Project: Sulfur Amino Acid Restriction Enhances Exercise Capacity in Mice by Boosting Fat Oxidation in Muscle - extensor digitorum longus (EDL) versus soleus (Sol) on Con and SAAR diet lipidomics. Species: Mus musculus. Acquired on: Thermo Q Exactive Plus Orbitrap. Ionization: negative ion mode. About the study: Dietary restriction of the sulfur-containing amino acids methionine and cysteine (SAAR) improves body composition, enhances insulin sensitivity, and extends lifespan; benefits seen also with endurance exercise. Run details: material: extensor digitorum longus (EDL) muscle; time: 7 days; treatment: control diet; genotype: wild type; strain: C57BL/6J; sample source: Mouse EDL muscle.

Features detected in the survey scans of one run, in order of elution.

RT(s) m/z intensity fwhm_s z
884 454.369 1.2e5 7 -
884 733.673 8.0e4 18 -
885 778.595 5.8e5 40 1
885 449.436 2.6e5 12 1
885 803.614 1.7e5 6 -
885 867.804 1.4e5 11 -
885 836.419 1.3e5 8 -
885 723.590 1.3e5 12 -
885 488.052 1.2e5 6 -
885 856.542 1.1e5 15 -
885 640.553 9.9e4 8 -
885 666.964 9.3e4 31 -
885 325.166 8.9e4 15 -
887 926.609 7.9e5 19 1
887 535.356 5.7e5 15 1
887 820.563 5.6e5 19 -
887 830.531 4.8e5 10 1
887 797.603 3.5e5 26 1
887 847.579 2.8e5 18 -
887 381.229 2.6e5 8 -
887 854.592 2.4e5 10 -
887 846.567 2.4e5 6 -
887 725.640 1.9e5 18 -
887 872.580 1.5e5 8 -
887 793.627 1.4e5 10 -
887 411.384 1.3e5 21 -
887 904.286 1.1e5 10 -
887 709.645 7.9e4 14 -
888 813.596 7.4e5 28 1
888 369.301 5.1e5 8 1
888 621.474 4.2e5 8 1
888 671.575 2.7e5 14 1
888 819.568 2.4e5 12 -
888 728.356 2.2e5 7 -
888 453.395 1.8e5 14 -
888 804.293 1.6e5 31 1
888 766.614 1.5e5 7 -
888 441.250 1.3e5 15 -
888 867.660 1.2e5 11 -
888 495.442 1.2e5 10 -
888 661.614 1.2e5 14 -
888 955.845 1.1e5 22 -
888 476.338 1.0e5 32 -
888 229.144 9.4e4 39 -
888 628.552 9.0e4 12 -
888 705.641 8.9e4 10 -
890 720.355 7.5e5 10 1
890 802.595 7.0e5 8 -
890 729.616 3.9e5 44 -
890 683.593 3.2e5 24 -
890 841.623 1.7e5 8 -
890 580.396 1.5e5 42 -
890 977.621 1.1e5 14 -
890 690.648 9.1e4 22 -
890 298.943 8.8e4 10 -
890 552.342 8.3e4 8 -
890 865.672 7.8e4 8 -
891 746.641 4.8e5 26 -
891 788.661 3.2e5 22 -
891 799.690 3.0e5 11 1
891 773.671 2.5e5 18 -
891 751.694 2.4e5 14 1
891 679.625 2.0e5 12 -
891 707.656 1.8e5 14 1
891 758.972 1.7e5 22 -
891 721.645 1.5e5 46 -
891 521.494 1.3e5 14 -
891 747.685 1.3e5 22 -
891 742.996 9.4e4 12 -
891 686.569 8.9e4 11 -
892 220.147 3.0e5 15 -
892 700.607 2.2e5 8 -
892 204.904 1.5e5 22 -
892 998.766 1.4e5 6 -
892 846.462 1.1e5 7 -
892 749.668 1.0e5 14 -
892 807.704 9.0e4 12 -
892 713.584 8.6e4 12 -
894 890.465 6.1e5 10 1
894 676.513 2.9e5 11 -
894 966.419 2.5e5 8 1
894 798.545 2.3e5 11 -
894 723.505 2.2e5 10 -
894 619.603 2.1e5 14 1
894 964.506 1.7e5 7 -
894 995.786 1.6e5 21 1
894 981.767 1.5e5 21 -
894 608.526 1.4e5 11 -
894 949.765 1.3e5 40 -
894 597.473 1.2e5 18 -
894 526.419 1.0e5 6 -
894 896.550 1.0e5 6 -
895 968.419 2.9e5 11 1
895 449.254 2.6e5 12 -
895 930.537 2.0e5 15 1
895 965.420 2.0e5 8 -
895 601.517 1.7e5 12 -
895 975.715 1.7e5 12 1
895 515.389 1.7e5 21 -
895 962.420 1.6e5 8 -
895 531.441 1.4e5 7 -
895 627.303 1.4e5 8 -
895 705.676 9.6e4 17 -
897 787.657 4.9e5 22 -
897 503.265 2.5e5 11 -
897 845.460 2.1e5 10 -
897 551.340 2.0e5 19 -
897 689.646 2.0e5 22 -
897 815.601 1.2e5 29 -
897 744.281 1.2e5 21 -
897 662.913 1.1e5 14 -
898 598.541 7.8e5 8 1
898 561.452 5.2e5 8 1
898 775.616 4.9e5 22 1
898 674.512 4.5e5 12 1
898 757.611 4.3e5 24 1
898 760.294 2.5e5 21 1
898 767.220 2.5e5 11 -
898 757.648 2.0e5 22 1
898 765.879 1.3e5 10 -
898 665.966 1.3e5 36 -
898 651.629 1.3e5 10 -
898 397.226 1.2e5 10 -
898 423.222 1.2e5 15 -
898 799.548 1.1e5 8 -
898 795.592 1.1e5 29 -
898 673.336 1.0e5 8 -
898 914.327 9.6e4 32 -
899 699.600 4.4e5 11 -
899 223.028 3.4e5 11 -
899 555.535 3.1e5 15 1
899 728.355 2.4e5 10 -
899 463.452 2.1e5 12 -
899 789.573 2.1e5 7 -
899 888.514 1.6e5 18 -
899 835.738 1.2e5 10 -
899 719.655 9.1e4 21 -
901 645.541 6.1e5 10 1
901 618.523 3.7e5 10 1
901 736.530 3.5e5 11 1
901 582.548 2.9e5 7 1
901 834.613 2.8e5 10 -
901 603.572 2.8e5 10 1
901 686.271 2.1e5 14 -
901 266.151 1.2e5 22 -
901 667.598 1.1e5 10 -
901 541.519 1.0e5 10 -
901 865.670 8.5e4 28 -
901 488.330 7.9e4 12 -
902 806.591 5.0e5 8 1
902 695.632 4.2e5 47 1
902 713.290 3.0e5 10 1
902 866.568 2.9e5 12 1
902 824.541 2.8e5 11 1
902 770.616 2.8e5 10 1
902 829.537 2.0e5 11 -
902 684.600 1.5e5 10 -
902 467.410 1.2e5 31 -
902 763.267 1.2e5 14 -
902 549.525 1.1e5 25 -
902 758.942 1.1e5 17 -
902 505.405 1.1e5 10 -
902 640.553 1.0e5 7 -
902 709.644 9.6e4 19 -
904 783.559 8.0e5 8 1
904 695.505 5.0e5 14 1
904 535.522 3.0e5 11 -
904 649.514 2.7e5 8 1
904 730.538 2.4e5 13 1
904 952.627 2.2e5 11 1
904 818.307 2.1e5 15 -
904 697.588 1.6e5 15 -
904 574.497 1.6e5 14 -
904 580.396 1.5e5 39 -
904 753.577 1.1e5 29 -
904 373.187 9.5e4 31 -
904 967.762 8.9e4 8 -
904 259.119 8.7e4 24 -
905 671.489 4.5e5 10 1
905 550.520 4.2e5 8 1
905 581.527 2.8e5 11 -
905 902.610 2.4e5 11 1
905 848.498 2.3e5 13 1
905 620.524 2.2e5 15 -
905 786.544 1.8e5 11 -
905 954.543 1.7e5 11 1
905 898.557 1.6e5 8 -
905 721.505 1.2e5 8 -
905 875.516 1.2e5 11 1
906 586.497 7.2e5 8 1
906 795.562 6.2e5 10 1
906 808.278 5.3e5 13 1
906 835.299 4.5e5 11 1
906 703.661 3.8e5 14 1
906 211.134 9.1e4 29 -
906 357.192 8.7e4 22 -
908 782.531 8.3e5 10 1
908 623.490 3.8e5 17 1
908 976.624 2.6e5 11 1
908 828.614 1.5e5 14 -
